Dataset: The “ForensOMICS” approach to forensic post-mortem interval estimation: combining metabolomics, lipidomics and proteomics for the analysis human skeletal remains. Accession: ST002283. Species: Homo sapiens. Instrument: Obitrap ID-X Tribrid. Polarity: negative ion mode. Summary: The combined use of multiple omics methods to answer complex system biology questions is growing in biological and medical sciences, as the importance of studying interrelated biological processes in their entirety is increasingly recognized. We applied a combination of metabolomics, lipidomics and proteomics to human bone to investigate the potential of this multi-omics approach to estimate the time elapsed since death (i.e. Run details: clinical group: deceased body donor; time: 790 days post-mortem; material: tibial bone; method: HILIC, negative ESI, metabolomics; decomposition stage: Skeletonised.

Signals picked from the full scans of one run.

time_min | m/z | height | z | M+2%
2.44 | 566.344 | 3.6e4 | - | -
2.44 | 684.337 | 3.3e4 | - | -
2.44 | 383.315 | 3.2e4 | - | -
2.44 | 372.064 | 2.5e4 | - | -
2.45 | 799.001 | 4.2e4 | - | -
2.45 | 642.375 | 4.0e4 | - | -
2.45 | 605.334 | 3.4e4 | - | -
2.45 | 804.424 | 3.4e4 | - | -
2.45 | 731.329 | 3.2e4 | 1 | -
2.45 | 452.276 | 2.8e4 | - | -
2.45 | 488.892 | 2.7e4 | - | -
2.45 | 358.149 | 2.6e4 | - | -
2.45 | 471.330 | 2.5e4 | - | -
2.45 | 556.879 | 2.4e4 | - | -
2.46 | 469.276 | 1.2e5 | 1 | -
2.46 | 576.428 | 6.2e4 | - | -
2.46 | 530.368 | 5.8e4 | - | -
2.46 | 757.432 | 3.5e4 | - | -
2.46 | 643.439 | 3.4e4 | 1 | -
2.46 | 504.863 | 3.2e4 | - | -
2.46 | 615.347 | 2.8e4 | - | -
2.46 | 569.065 | 2.7e4 | - | -
2.47 | 706.435 | 5.5e4 | - | -
2.47 | 608.459 | 4.3e4 | - | -
2.47 | 618.350 | 3.5e4 | - | -
2.47 | 491.248 | 2.9e4 | - | -
2.48 | 679.416 | 9.6e4 | 1 | 37
2.48 | 772.374 | 7.8e4 | 1 | -
2.48 | 803.422 | 5.1e4 | - | -
2.48 | 635.506 | 3.0e4 | - | -
2.48 | 440.887 | 3.0e4 | - | -
2.48 | 749.591 | 2.9e4 | - | -
2.48 | 891.522 | 2.8e4 | - | -
2.48 | 400.341 | 2.7e4 | - | -
2.49 | 589.445 | 5.8e4 | 1 | -
2.49 | 439.304 | 4.7e4 | 1 | -
2.49 | 463.325 | 2.8e4 | - | -
2.49 | 638.505 | 2.7e4 | - | -
2.49 | 644.380 | 2.4e4 | - | -
2.50 | 607.455 | 1.2e5 | - | -
2.50 | 709.450 | 5.2e4 | 1 | -
2.50 | 485.346 | 3.3e4 | - | -
2.50 | 661.502 | 2.7e4 | - | -
2.51 | 422.325 | 8.3e4 | 1 | -
2.51 | 494.068 | 8.1e4 | - | -
2.51 | 727.422 | 5.8e4 | 1 | -
2.51 | 409.255 | 4.7e4 | - | -
2.51 | 390.284 | 2.9e4 | - | -
2.51 | 355.320 | 2.7e4 | - | -
2.51 | 673.542 | 2.5e4 | - | -
2.51 | 446.261 | 2.5e4 | - | -
2.51 | 613.429 | 2.4e4 | - | -
2.52 | 701.162 | 1.2e5 | 1 | 38
2.52 | 676.425 | 9.6e4 | 1 | 16
2.52 | 585.490 | 2.6e4 | - | -
2.52 | 572.341 | 2.3e4 | - | -
2.53 | 773.412 | 1.2e5 | 1 | -
2.53 | 637.502 | 4.9e4 | - | -
2.53 | 488.321 | 2.8e4 | - | -
2.53 | 1009.584 | 2.6e4 | - | -
2.53 | 806.622 | 2.6e4 | - | -
2.53 | 634.343 | 2.4e4 | - | -
2.54 | 553.034 | 1.0e5 | 1 | 25
2.54 | 416.282 | 8.8e4 | - | -
2.54 | 698.444 | 3.8e4 | 1 | -
2.54 | 697.408 | 2.7e4 | - | -
2.54 | 409.291 | 2.4e4 | - | -
2.55 | 511.308 | 5.4e4 | 1 | -
2.55 | 387.285 | 3.5e4 | - | -
2.56 | 848.997 | 3.7e4 | - | -
2.56 | 467.372 | 3.2e4 | - | -
2.56 | 365.129 | 2.4e4 | - | -
2.57 | 379.156 | 1.2e5 | 1 | -
2.57 | 761.146 | 8.5e4 | - | -
2.57 | 611.506 | 6.1e4 | 1 | 26
2.57 | 725.591 | 5.4e4 | 1 | -
2.57 | 772.483 | 5.0e4 | - | -
2.57 | 464.282 | 3.2e4 | - | -
2.57 | 525.363 | 2.6e4 | - | -
2.57 | 661.399 | 2.4e4 | - | -
2.58 | 381.335 | 1.2e5 | 1 | -
2.58 | 762.147 | 7.5e4 | 1 | 40
2.58 | 499.362 | 5.5e4 | 1 | -
2.58 | 524.334 | 5.0e4 | 1 | -
2.58 | 773.484 | 4.2e4 | 1 | -
2.58 | 542.351 | 4.1e4 | - | -
2.58 | 437.232 | 3.6e4 | - | -
2.58 | 628.144 | 3.4e4 | - | -
2.58 | 644.326 | 3.3e4 | - | -
2.58 | 1115.032 | 3.2e4 | - | -
2.58 | 559.471 | 3.2e4 | - | -
2.58 | 531.370 | 3.0e4 | - | -
2.58 | 588.352 | 2.9e4 | - | -
2.58 | 727.387 | 2.6e4 | - | -
2.58 | 742.453 | 2.3e4 | - | -
2.59 | 371.064 | 5.8e4 | - | -
2.59 | 551.373 | 3.4e4 | 1 | 50
2.59 | 549.417 | 3.4e4 | - | -
2.59 | 835.165 | 3.1e4 | - | -
2.59 | 686.427 | 2.7e4 | - | -
